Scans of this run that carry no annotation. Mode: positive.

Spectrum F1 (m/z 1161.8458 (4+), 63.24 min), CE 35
# ++++ over 50%
1349.1785
# +++ 20 to 50%
887.1361 937.2108 973.0062 1348.3135 1349.9531 1385.5043 1434.9237 1435.6187 1485.5981
# ++ 5 to 20%
916.0754 936.2450 1384.6930 1455.5883

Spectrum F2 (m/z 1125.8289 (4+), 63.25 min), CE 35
# ++++ over 50%
1535.9672 1536.6910
# +++ 20 to 50%
714.5043 1024.4514 1379.7754 1535.3136
# ++ 5 to 20%
600.2662 656.7626 657.5394 713.7563 1380.6023 1427.9650 1428.9691 1592.9796

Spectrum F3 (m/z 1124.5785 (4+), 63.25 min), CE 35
# ++++ over 50%
1534.1150 1535.3613
# +++ 20 to 50%
704.3074 975.6609 1274.3800 1473.1202
# ++ 5 to 20%
622.4614 712.6599 713.7240 780.4696 1033.4004 1087.8525 1106.1799 1222.9901

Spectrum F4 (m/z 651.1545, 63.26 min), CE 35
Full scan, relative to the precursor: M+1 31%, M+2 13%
# ++++ over 50%
271.0634 519.2408
# ++ 5 to 20%
433.0357 565.0994
# + up to 5%
403.2472 475.1990 618.3113 632.5596

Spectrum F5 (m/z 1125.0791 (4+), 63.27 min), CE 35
# ++++ over 50%
1535.4053
# +++ 20 to 50%
713.5073 1024.1453 1534.6547 1536.4191 1591.8831
# ++ 5 to 20%
492.5030 655.9512 714.6877 1023.3047 1378.9662 1425.9347 1487.0665 1592.5475

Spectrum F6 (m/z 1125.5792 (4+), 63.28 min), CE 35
# ++++ over 50%
1535.3693 1536.2727
# +++ 20 to 50%
714.2083 1023.9990
# ++ 5 to 20%
600.2320 657.1877 870.2338 1024.8104 1062.1853 1379.7825 1427.8114 1534.6486 1592.2147 1593.1196

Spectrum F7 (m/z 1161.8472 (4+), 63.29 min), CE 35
# ++++ over 50%
1349.6132 1385.6196
# +++ 20 to 50%
887.4662 937.2562 972.4949 973.4335 1348.5846 1384.6655 1435.6796 1485.0339
# ++ 5 to 20%
723.3801 936.4719 1434.6461 1436.6990

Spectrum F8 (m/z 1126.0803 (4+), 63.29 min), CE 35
# ++++ over 50%
1536.2557
# +++ 20 to 50%
1024.7698 1537.1525
# ++ 5 to 20%
657.2292 658.1299 705.1929 714.2455 715.0483 1379.7679 1380.6832 1427.8492 1535.3499
# + up to 5%
1428.7626 1593.8458

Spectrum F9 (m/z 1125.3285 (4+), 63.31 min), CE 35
# ++++ over 50%
1535.5901
# +++ 20 to 50%
713.6581 714.6133 1534.7570
# ++ 5 to 20%
657.4714 695.4417 704.9122 1023.5931 1024.2466 1379.2800 1380.0548 1427.6466 1536.4769
# + up to 5%
869.8711

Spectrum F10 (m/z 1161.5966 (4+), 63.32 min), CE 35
# ++++ over 50%
972.5522 1348.6129 1349.3800 1350.1744 1385.0449 1435.0236 1485.5043
# +++ 20 to 50%
887.5579 936.8639 1142.9995 1435.7152 1541.5128 1627.0868 1691.8915

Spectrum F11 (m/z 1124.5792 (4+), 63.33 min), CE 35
# ++++ over 50%
1534.3293 1535.3309
# +++ 20 to 50%
542.4214 543.6733 713.1660 870.2283 916.6005 1023.0205 1106.9089 1328.8407 1378.3599 1591.4972 1592.5382
# ++ 5 to 20%
1249.3575

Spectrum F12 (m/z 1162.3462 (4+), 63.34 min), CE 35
# ++++ over 50%
1350.0566
# +++ 20 to 50%
887.3451 937.3544 973.3885 1349.2604 1385.4633 1386.3180 1435.6611 1436.5179 1485.9615
# ++ 5 to 20%
780.4611 837.2328 974.1920 1543.0146

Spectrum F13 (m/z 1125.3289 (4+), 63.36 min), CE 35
# ++++ over 50%
1535.2047
# +++ 20 to 50%
713.8015 714.5060 1024.3926 1535.9291
# ++ 5 to 20%
600.7118 657.4922 705.5027 715.6282 1023.2622 1062.1376 1379.3536 1380.0995 1534.2461

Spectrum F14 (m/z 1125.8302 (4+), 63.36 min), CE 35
# ++++ over 50%
1535.7477 1536.6102
# +++ 20 to 50%
714.6859 1024.4022
# ++ 5 to 20%
656.8639 657.6664 705.3508 713.8202 870.7231 1379.7261 1380.5812 1427.8665 1537.6559 1592.7717

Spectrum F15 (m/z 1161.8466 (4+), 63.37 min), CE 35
# ++++ over 50%
1349.5226 1435.4482
# +++ 20 to 50%
836.6930 937.0776 973.4093 1348.6639 1385.5824 1485.1223
# ++ 5 to 20%
779.7611 887.3353 916.5157 972.5607 1350.3026 1541.9938

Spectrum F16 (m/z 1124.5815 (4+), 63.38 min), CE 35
# ++++ over 50%
714.3201 1534.2960 1534.9550
# +++ 20 to 50%
554.1462 656.7886 838.1906 991.9807 992.5950 1023.3770 1046.2224 1378.3663
# ++ 5 to 20%
657.4597 660.2460 1424.2687

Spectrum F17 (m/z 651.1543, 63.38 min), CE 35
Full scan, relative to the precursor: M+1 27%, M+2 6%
# ++++ over 50%
271.1159 519.1822
# ++ 5 to 20%
433.1658
# + up to 5%
475.2073 565.1710 618.6558 619.5270 632.2867 633.1871

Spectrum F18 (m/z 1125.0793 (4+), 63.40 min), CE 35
# ++++ over 50%
1534.7854 1535.4089
# +++ 20 to 50%
657.6841 714.6449 1023.7290 1536.2345
# ++ 5 to 20%
656.6890 1021.4504 1106.3165 1378.6628 1379.4047 1426.4141 1592.0864 1741.8282

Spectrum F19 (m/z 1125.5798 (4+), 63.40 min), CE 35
# ++++ over 50%
1535.6089
# +++ 20 to 50%
1536.5948
# ++ 5 to 20%
657.1333 713.6846 714.4764 870.3047 1024.2631 1378.8156 1379.7916 1426.8763 1428.0682 1429.1339 1592.5948 1593.4882

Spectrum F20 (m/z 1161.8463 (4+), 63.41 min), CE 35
# ++++ over 50%
1349.1682 1350.1033
# +++ 20 to 50%
887.1287 936.9808 972.7919 1384.7654 1385.9727 1435.0530
# ++ 5 to 20%
829.6207 973.7544 1348.3719 1484.8932 1485.5641 1542.1471

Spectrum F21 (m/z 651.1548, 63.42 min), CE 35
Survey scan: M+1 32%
# ++++ over 50%
271.0836 519.2499
# ++ 5 to 20%
433.1915 565.1515
# + up to 5%
403.2300 475.2234 618.4039 632.3628 633.3642

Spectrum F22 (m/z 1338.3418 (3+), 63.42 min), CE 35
# ++++ over 50%
1491.0541 1634.1766
# +++ 20 to 50%
1383.2114 1383.8568 1384.5674 1434.1312 1490.3088 1633.3279
# ++ 5 to 20%
731.3530 1017.4606 1227.7983 1249.6124 1433.1945 1707.9469

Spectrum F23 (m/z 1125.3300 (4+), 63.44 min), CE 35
# ++++ over 50%
1534.8470 1535.6667
# +++ 20 to 50%
1536.4210
# ++ 5 to 20%
600.1758 656.6988 713.6754 714.3735 1024.0962 1062.5206 1312.7963 1379.3927 1426.8752 1427.8999 1503.5221

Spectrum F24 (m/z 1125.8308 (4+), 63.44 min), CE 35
# ++++ over 50%
1535.9283 1536.5936
# +++ 20 to 50%
657.1912 714.2534 1024.3694 1379.6410 1535.3060
# ++ 5 to 20%
600.3451 705.5981 870.4786 1380.3950 1427.8888 1592.7284 1593.5439

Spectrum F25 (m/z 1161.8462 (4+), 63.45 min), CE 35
# ++++ over 50%
1349.0031 1349.7777
# +++ 20 to 50%
972.9054 1385.6448 1434.7838 1435.6234 1484.6516 1485.6252
# ++ 5 to 20%
780.7289 837.4564 886.7520 937.1849 973.6857 1384.6266

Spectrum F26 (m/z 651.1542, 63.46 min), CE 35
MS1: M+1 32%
# ++++ over 50%
271.0729 519.1694
# ++ 5 to 20%
433.2305 565.0885 618.3112
# + up to 5%
403.1995 475.2564 633.3077

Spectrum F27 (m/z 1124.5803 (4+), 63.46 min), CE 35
# ++++ over 50%
1534.6713
# +++ 20 to 50%
1023.5393
# ++ 5 to 20%
643.0684 648.5754 657.9547 713.5886 880.0707 992.2792 1106.7324 1368.9529 1429.1227 1444.7360 1501.8149 1535.6783

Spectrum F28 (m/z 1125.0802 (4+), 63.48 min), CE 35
# ++++ over 50%
1535.1581
# +++ 20 to 50%
713.5485
# ++ 5 to 20%
643.1283 656.5458 704.9784 714.3977 1023.0063 1023.7446 1048.9135 1379.1912 1536.1714 1537.3083 1591.4658 1592.6715

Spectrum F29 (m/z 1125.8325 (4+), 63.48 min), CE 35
# ++++ over 50%
1535.7201 1536.5829
# +++ 20 to 50%
714.1279 1024.4048
# ++ 5 to 20%
600.1907 657.2236 705.5690 715.0093 1379.7772 1380.4963 1426.7561 1427.8948 1592.9070
# + up to 5%
1379.0363

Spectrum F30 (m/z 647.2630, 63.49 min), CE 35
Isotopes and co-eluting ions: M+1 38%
# ++++ over 50%
615.3392
# +++ 20 to 50%
614.4409
# ++ 5 to 20%
327.2751 493.3654
# + up to 5%
204.9824 289.1075 359.2009 480.3434 481.3185 628.3417 629.3381

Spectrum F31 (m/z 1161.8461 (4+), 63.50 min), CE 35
# ++++ over 50%
1349.0803
# +++ 20 to 50%
936.6599 972.7665 973.5671 1349.9161 1385.8761 1434.8466
# ++ 5 to 20%
837.3333 886.7531 887.6548 1384.6410 1435.5669 1485.0768 1486.0649

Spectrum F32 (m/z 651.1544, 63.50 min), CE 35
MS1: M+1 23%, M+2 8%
# ++++ over 50%
271.0844 519.2187
# ++ 5 to 20%
433.2401 565.2606 618.4048
# + up to 5%
475.1446 633.2692

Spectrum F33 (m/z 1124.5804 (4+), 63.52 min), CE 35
# ++++ over 50%
1534.8788 1535.7653
# +++ 20 to 50%
1024.0281
# ++ 5 to 20%
599.5604 705.1935 713.6400 714.5220 1084.3623 1378.9319 1379.7953 1426.9435 1427.8729 1503.8467 1536.5861

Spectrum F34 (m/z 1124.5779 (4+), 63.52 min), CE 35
# ++++ over 50%
1535.0253
# +++ 20 to 50%
1534.1298
# ++ 5 to 20%
600.0403 619.3335 656.9989 705.3512 713.7297 1023.6606 1143.1567 1378.2568 1426.6849 1524.6964 1535.9467 1591.0765

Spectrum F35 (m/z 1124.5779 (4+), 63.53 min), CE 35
# ++++ over 50%
1024.5347 1536.0082 1536.7560
# +++ 20 to 50%
657.1710 714.2319 1380.0343 1535.3488
# ++ 5 to 20%
705.3727 715.0317 870.6835 1379.2328 1427.8417 1503.6808 1593.3661

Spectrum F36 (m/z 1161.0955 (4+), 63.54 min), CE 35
# ++++ over 50%
1348.5726 1349.5679 1384.5609 1385.4843 1435.2183
# +++ 20 to 50%
887.5031 936.3644 937.2025 972.4819 973.2595 1350.3214 1484.4807 1485.6207
# ++ 5 to 20%
1055.8010

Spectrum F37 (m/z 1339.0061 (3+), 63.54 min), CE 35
# ++++ over 50%
1490.3052 1633.2736
# +++ 20 to 50%
1382.9274 1383.7372 1433.0203
# ++ 5 to 20%
1138.3367 1226.8843 1227.9136 1231.1069 1433.9093 1489.4529 1539.6882 1632.3818 1634.2583

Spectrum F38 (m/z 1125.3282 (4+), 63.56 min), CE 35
# ++++ over 50%
1534.8378 1535.7238
# +++ 20 to 50%
713.7917 1536.7220
# ++ 5 to 20%
599.6140 600.5973 656.9841 714.5317 869.6018 870.6140 1024.0537 1378.9402 1379.7850 1427.0046

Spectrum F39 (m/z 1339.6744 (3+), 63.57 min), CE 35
# ++++ over 50%
1491.0841 1633.9181
# +++ 20 to 50%
1383.1873 1383.9606 1434.0393 1490.2045
# ++ 5 to 20%
1035.5239 1227.3629 1433.1720
# + up to 5%
731.2265 1091.2378 1228.0153 1249.5779 1707.7810

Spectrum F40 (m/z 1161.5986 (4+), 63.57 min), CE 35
# ++++ over 50%
1349.0391
# +++ 20 to 50%
886.6993 972.9871 1350.1022 1385.2847 1386.1460 1434.8728
# ++ 5 to 20%
820.6134 829.5076 836.0511 935.3712 937.0599 1435.6010 1542.0668

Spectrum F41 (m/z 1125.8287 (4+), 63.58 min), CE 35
# ++++ over 50%
1535.7490 1536.6455
# +++ 20 to 50%
714.6425 1024.4016
# ++ 5 to 20%
600.2777 657.3024 705.2582 713.8078 1062.3782 1379.5988 1380.4119 1427.9005 1593.0193
# + up to 5%
1426.8805

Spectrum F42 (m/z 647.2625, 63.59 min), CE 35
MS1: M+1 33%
# ++++ over 50%
615.3583
# +++ 20 to 50%
614.4815
# ++ 5 to 20%
493.3749
# + up to 5%
289.1917 301.1555 327.2193 359.2493 461.3462 481.2506 628.4921 629.3404

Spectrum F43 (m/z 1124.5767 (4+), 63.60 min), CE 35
# ++++ over 50%
1535.7089
# +++ 20 to 50%
1024.2843 1534.8641
# ++ 5 to 20%
542.9643 656.9974 705.1617 713.8378 714.5286 1023.5132 1378.8207 1379.6617 1380.4950 1427.9796 1536.8314

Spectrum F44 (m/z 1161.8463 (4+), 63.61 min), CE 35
# ++++ over 50%
973.2003 1349.5282
# +++ 20 to 50%
887.1130 1348.6823 1385.0980 1385.8893 1434.8701 1435.6548 1485.6208
# ++ 5 to 20%
837.3053 937.0142 937.6444 1484.7297 1541.9843

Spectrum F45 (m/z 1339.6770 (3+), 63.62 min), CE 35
# ++++ over 50%
1384.0280 1490.9598 1633.7091
# +++ 20 to 50%
1227.6444 1383.2550 1433.5913 1434.2161 1490.3033 1491.7191 1634.4569
# ++ 5 to 20%
1035.4808 1138.8522 1249.7191 1707.6692

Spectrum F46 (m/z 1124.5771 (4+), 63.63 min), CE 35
# ++++ over 50%
1535.7570 1536.6262
# +++ 20 to 50%
1024.5444 1379.8331
# ++ 5 to 20%
657.0907 705.1954 713.8098 714.5671 870.2969 1023.8848 1062.5242 1427.7643 1534.9603 1593.5815

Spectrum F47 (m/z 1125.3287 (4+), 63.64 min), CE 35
# ++++ over 50%
1535.8298
# +++ 20 to 50%
714.2520 1023.9790 1534.9391
# ++ 5 to 20%
656.6353 657.4291 705.7373 713.1193 1062.5681 1313.8242 1379.5787
# + up to 5%
599.6525 648.2472 1024.7202

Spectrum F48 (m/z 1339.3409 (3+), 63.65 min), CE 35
# ++++ over 50%
1383.6046 1633.3282 1634.0768
# +++ 20 to 50%
1382.8842 1433.2133 1490.0548 1490.7823
# ++ 5 to 20%
1017.4581 1035.6440 1248.6100 1249.6331 1434.0032 1491.4884 1707.2719

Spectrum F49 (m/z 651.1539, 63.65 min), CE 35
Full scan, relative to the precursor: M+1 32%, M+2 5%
# ++++ over 50%
271.0760 519.2048
# ++ 5 to 20%
433.2247
# + up to 5%
475.1761 565.2176 618.2990 633.2849

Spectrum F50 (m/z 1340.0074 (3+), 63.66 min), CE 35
# ++++ over 50%
1383.6631 1490.7423 1491.5404 1633.8879 1634.6820
# +++ 20 to 50%
1384.2910 1433.7489 1434.5250
# ++ 5 to 20%
1035.5673 1139.0486 1227.5312 1249.6692 1385.0203 1620.3019

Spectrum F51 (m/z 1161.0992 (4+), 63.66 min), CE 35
# ++++ over 50%
972.7568 1349.2377 1349.8778
# +++ 20 to 50%
937.0298 973.6068 1348.3505 1385.0590 1385.8469 1435.1019 1436.0786 1485.3125 1542.5128
# ++ 5 to 20%
780.5815 886.7739

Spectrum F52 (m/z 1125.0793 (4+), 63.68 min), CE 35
# ++++ over 50%
1534.7122 1535.5503
# +++ 20 to 50%
713.8942 1536.2614
# ++ 5 to 20%
585.5802 641.9582 648.2284 681.2006 1023.9807 1379.0881 1380.0486 1426.6888 1427.9960 1592.0245

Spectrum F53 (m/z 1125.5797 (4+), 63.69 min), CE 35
# ++++ over 50%
1535.7400
# +++ 20 to 50%
714.4348 1024.2126 1534.8750 1536.5311
# ++ 5 to 20%
600.1499 656.6812 657.4976 713.7326 870.7092 1025.2277 1062.5085 1379.4019 1380.1523

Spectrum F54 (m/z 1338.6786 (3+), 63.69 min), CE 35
# ++++ over 50%
1491.1659 1634.0045
# +++ 20 to 50%
1383.2130 1383.9006 1433.7307 1490.4500
# ++ 5 to 20%
1035.6066 1228.0387 1231.5366 1249.5840 1384.6403 1434.6385 1632.8905 1708.0475

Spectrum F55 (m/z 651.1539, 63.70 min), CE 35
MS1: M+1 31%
# ++++ over 50%
271.0919 519.1717
# ++ 5 to 20%
433.2216 565.1559
# + up to 5%
403.1680 475.1514 501.3042 618.2668 633.2392

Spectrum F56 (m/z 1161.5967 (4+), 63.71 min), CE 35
# ++++ over 50%
936.7987 1348.8671 1384.5824
# +++ 20 to 50%
836.8674 837.4774 923.2552 972.6489 973.3204 1347.9850 1349.7347 1385.2311 1434.6267 1485.0658 1486.0281

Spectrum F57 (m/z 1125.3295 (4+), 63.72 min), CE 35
# ++++ over 50%
1535.3705 1536.0719
# +++ 20 to 50%
713.9659 1024.1060 1534.7112
# ++ 5 to 20%
600.3442 657.0831 657.8317 705.6122 1062.0957 1379.1429 1426.8187 1427.9421 1428.9508

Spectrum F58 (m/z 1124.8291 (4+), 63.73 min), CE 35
# ++++ over 50%
1534.8817
# +++ 20 to 50%
656.3011 713.4424 714.3116 1023.3684 1024.1224
# ++ 5 to 20%
599.9672 602.4680 705.0906 945.1034 1425.7018 1427.7648 1535.8174 1591.7570

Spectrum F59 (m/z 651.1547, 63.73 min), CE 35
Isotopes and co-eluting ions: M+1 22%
# ++++ over 50%
271.0707 519.1651
# ++ 5 to 20%
433.1439 565.2300 633.1964
# + up to 5%
403.2231 475.2483 607.3629 618.2728

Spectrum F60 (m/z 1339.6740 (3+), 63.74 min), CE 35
# ++++ over 50%
1384.0526 1491.0590 1634.2079
# +++ 20 to 50%
1383.3243 1433.9473 1490.2135 1633.3531
# ++ 5 to 20%
1035.5872 1138.8171 1227.4498 1231.5007 1249.6014 1433.1703 1707.7089

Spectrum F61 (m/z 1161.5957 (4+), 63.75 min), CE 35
# ++++ over 50%
1348.5696 1349.4373
# +++ 20 to 50%
780.2871 828.1338 836.3254 936.6210 937.5638 972.7451 973.6636 1384.7450 1385.4498 1434.7483 1435.8356
# ++ 5 to 20%
1541.6892

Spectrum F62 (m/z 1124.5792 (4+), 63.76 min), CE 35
# ++++ over 50%
1535.2594 1536.0688
# +++ 20 to 50%
714.4041 1023.8337 1534.5775
# ++ 5 to 20%
648.2090 657.1962 713.6016 746.6305 871.2908 1379.2032 1426.7559 1503.2760 1593.4358

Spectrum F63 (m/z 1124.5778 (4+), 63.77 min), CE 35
# ++++ over 50%
1536.1946
# +++ 20 to 50%
714.1415 1024.6819 1535.4989 1536.9744
# ++ 5 to 20%
657.2659 714.9246 1024.0505 1062.3900 1379.7899 1380.4945 1427.7351 1593.1846
# + up to 5%
871.0507

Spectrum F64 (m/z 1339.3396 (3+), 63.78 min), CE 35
# ++++ over 50%
1383.7007 1490.6281 1633.3986 1634.0995
# +++ 20 to 50%
1382.8412 1433.4337 1489.7094
# ++ 5 to 20%
1226.9575 1227.7903 1249.5988 1432.6940 1434.0538 1632.6584 1707.8357

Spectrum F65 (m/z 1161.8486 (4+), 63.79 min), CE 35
# ++++ over 50%
1349.5051
# +++ 20 to 50%
886.8606 972.7572 973.4653 1348.5905 1384.7043 1385.6083
# ++ 5 to 20%
916.0778 936.9615 937.5807 1350.7357 1434.8530 1435.6532 1541.7379

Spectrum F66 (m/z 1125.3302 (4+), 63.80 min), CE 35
# ++++ over 50%
1534.7745 1535.4194 1536.0948
# +++ 20 to 50%
714.0170 1023.8708
# ++ 5 to 20%
648.1292 656.5604 657.3665 1024.7010 1378.7736 1379.9261 1426.8624 1427.9933 1537.4169

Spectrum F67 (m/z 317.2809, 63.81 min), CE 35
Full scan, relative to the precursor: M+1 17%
# ++++ over 50%
281.2737 299.2840
# ++ 5 to 20%
263.2496
# + up to 5%
109.0427 121.0977 137.0570 245.2910 251.2319

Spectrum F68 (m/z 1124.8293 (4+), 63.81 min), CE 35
# ++++ over 50%
714.3348 1534.8291 1535.7209
# +++ 20 to 50%
713.1774
# ++ 5 to 20%
598.5320 599.4429 657.0409 991.2744 1249.2015 1379.3281 1485.8241 1503.2264 1534.0219 1536.4777

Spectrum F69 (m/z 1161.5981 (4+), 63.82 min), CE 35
# ++++ over 50%
1348.6683 1349.3871
# +++ 20 to 50%
887.1510 973.1024
# ++ 5 to 20%
695.0463 773.2191 780.2352 886.3163 972.4601 1005.7671 1384.5206 1385.3507 1435.5031 1485.3344

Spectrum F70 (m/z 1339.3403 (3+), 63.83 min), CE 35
# ++++ over 50%
1383.1107 1490.2428 1490.9258 1633.2947
# +++ 20 to 50%
1383.9890 1433.9208 1634.2085
# ++ 5 to 20%
1035.6637 1138.8232 1226.9924 1249.6035 1433.2491 1632.4890 1707.6216

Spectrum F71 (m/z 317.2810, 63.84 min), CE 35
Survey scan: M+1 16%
# ++++ over 50%
281.2949 299.2986
# ++ 5 to 20%
263.3076
# + up to 5%
109.0602 245.2469 251.2906 269.2653

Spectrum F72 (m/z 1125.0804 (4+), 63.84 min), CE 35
# ++++ over 50%
1534.6757 1535.6344
# +++ 20 to 50%
713.9127 1023.9814
# ++ 5 to 20%
600.0547 647.7938 648.4734 714.6266 856.6749 870.6617 1331.0366 1378.5609 1427.1522 1501.6881

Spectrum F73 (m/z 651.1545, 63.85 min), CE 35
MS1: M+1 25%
# ++++ over 50%
271.0625 519.2383
# ++ 5 to 20%
565.1384 633.3782
# + up to 5%
403.1306 433.2239 475.3152 618.2552

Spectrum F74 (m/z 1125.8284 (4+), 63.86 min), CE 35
# ++++ over 50%
1535.8026 1536.4396
# +++ 20 to 50%
714.1512 1024.4878
# ++ 5 to 20%
600.3051 657.1990 715.1821 1379.3478 1380.1217 1427.8927 1537.1578 1592.8939
# + up to 5%
658.1516 705.8359

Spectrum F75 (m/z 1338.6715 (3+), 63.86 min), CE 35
# ++++ over 50%
1383.7250 1490.7421 1491.5419 1633.8221 1634.5697
# +++ 20 to 50%
1384.6017 1433.5977 1434.4495
# ++ 5 to 20%
1017.5568 1139.1390 1227.8719 1249.6370 1620.5165 1708.5233

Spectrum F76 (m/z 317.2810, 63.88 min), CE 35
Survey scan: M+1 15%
# ++++ over 50%
299.3102
# + up to 5%
137.0981 245.2000 251.2833

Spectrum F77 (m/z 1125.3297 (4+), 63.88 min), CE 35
# ++++ over 50%
1535.1493 1536.0286
# +++ 20 to 50%
713.6884 1023.6895
# ++ 5 to 20%
656.7941 657.4374 705.0320 714.3649 1379.0204 1379.9283 1427.7081 1428.8013 1536.9154 1592.5770

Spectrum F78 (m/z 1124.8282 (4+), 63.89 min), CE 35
# ++++ over 50%
1534.3263 1535.1283
# +++ 20 to 50%
599.4623 1023.3130 1378.2167 1535.9200
# ++ 5 to 20%
533.4675 714.0344 750.6241 804.7023 935.9642 992.4047 1061.6760 1591.4762

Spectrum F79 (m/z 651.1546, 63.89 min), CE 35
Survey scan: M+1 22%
# ++++ over 50%
271.0966 519.2238
# ++ 5 to 20%
433.0888 565.2253
# + up to 5%
403.0962 475.2056 618.3061 633.3892

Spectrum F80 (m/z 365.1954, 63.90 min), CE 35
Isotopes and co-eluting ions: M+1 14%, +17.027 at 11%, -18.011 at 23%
# ++++ over 50%
347.1068
# + up to 5%
329.2303

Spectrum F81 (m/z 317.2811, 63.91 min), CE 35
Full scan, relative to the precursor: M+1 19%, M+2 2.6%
# ++++ over 50%
281.3351 299.2974
# ++ 5 to 20%
263.2706
# + up to 5%
251.2722 269.3184

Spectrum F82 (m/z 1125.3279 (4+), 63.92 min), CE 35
# ++++ over 50%
1535.7412
# +++ 20 to 50%
1534.9034
# ++ 5 to 20%
705.3171 712.6865 713.7807 714.5057 870.7422 1023.8535 1024.5422 1379.4897 1380.2445 1426.7787 1427.8053
# + up to 5%
657.4534

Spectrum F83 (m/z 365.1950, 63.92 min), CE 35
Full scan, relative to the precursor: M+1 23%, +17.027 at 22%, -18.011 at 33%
# ++++ over 50%
347.0872
# + up to 5%
329.1768

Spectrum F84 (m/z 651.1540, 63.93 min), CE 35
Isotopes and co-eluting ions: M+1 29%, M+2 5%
# ++++ over 50%
271.0698 519.2067
# ++ 5 to 20%
433.2308 565.1435
# + up to 5%
403.2592 475.1354 618.2878 632.3114 633.1697

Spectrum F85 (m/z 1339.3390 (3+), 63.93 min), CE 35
# ++++ over 50%
1383.6246 1490.2047 1490.9209 1633.2955 1633.9734
# +++ 20 to 50%
1227.2180 1382.9821 1433.1700 1433.8905
# ++ 5 to 20%
1017.3226 1035.5166 1249.6881 1384.5658 1632.6869

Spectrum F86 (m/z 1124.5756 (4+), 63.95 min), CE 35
# ++++ over 50%
1534.8749
# +++ 20 to 50%
1535.7438
# ++ 5 to 20%
484.3962 600.1182 656.4395 657.4435 713.7416 714.5142 1023.5819 1024.2063 1106.6487 1379.0406 1426.9723 1592.1984

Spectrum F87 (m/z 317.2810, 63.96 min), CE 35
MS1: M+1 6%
# ++++ over 50%
281.3533 299.2735
# + up to 5%
109.0462 137.0496 245.2563

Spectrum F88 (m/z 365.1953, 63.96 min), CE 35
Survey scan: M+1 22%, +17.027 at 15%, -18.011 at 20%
# ++++ over 50%
347.1267
# + up to 5%
329.0704

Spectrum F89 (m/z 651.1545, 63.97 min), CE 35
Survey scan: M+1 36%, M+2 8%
# ++++ over 50%
271.0711 519.1789
# ++ 5 to 20%
433.1941 565.2468
# + up to 5%
403.2709 475.3256 618.2108 633.2043

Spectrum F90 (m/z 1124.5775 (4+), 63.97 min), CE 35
# ++++ over 50%
1535.8140 1536.7152
# +++ 20 to 50%
714.3463 1024.4033 1380.1061
# ++ 5 to 20%
600.3591 657.4888 705.2430 713.6970 715.2237 870.5590 1427.9059 1429.0209 1503.8647

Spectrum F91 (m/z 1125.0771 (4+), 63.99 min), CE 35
# ++++ over 50%
1534.7943 1535.5454
# +++ 20 to 50%
1023.8767
# ++ 5 to 20%
600.8007 656.9882 700.1177 704.9109 713.8932 1024.8472 1060.9338 1236.7357 1379.1387 1536.3352 1592.0435

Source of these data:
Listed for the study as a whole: Petroselinum crispum, blank sample
Mass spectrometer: LTQ-FT (Thermo Fisher Scientific)
This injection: organism: Petroselinum crispum; cultivar: Paramount; treatment: cultivation shelf grown, 15N labeled
Data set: LC-MS analysis of parsley
Repository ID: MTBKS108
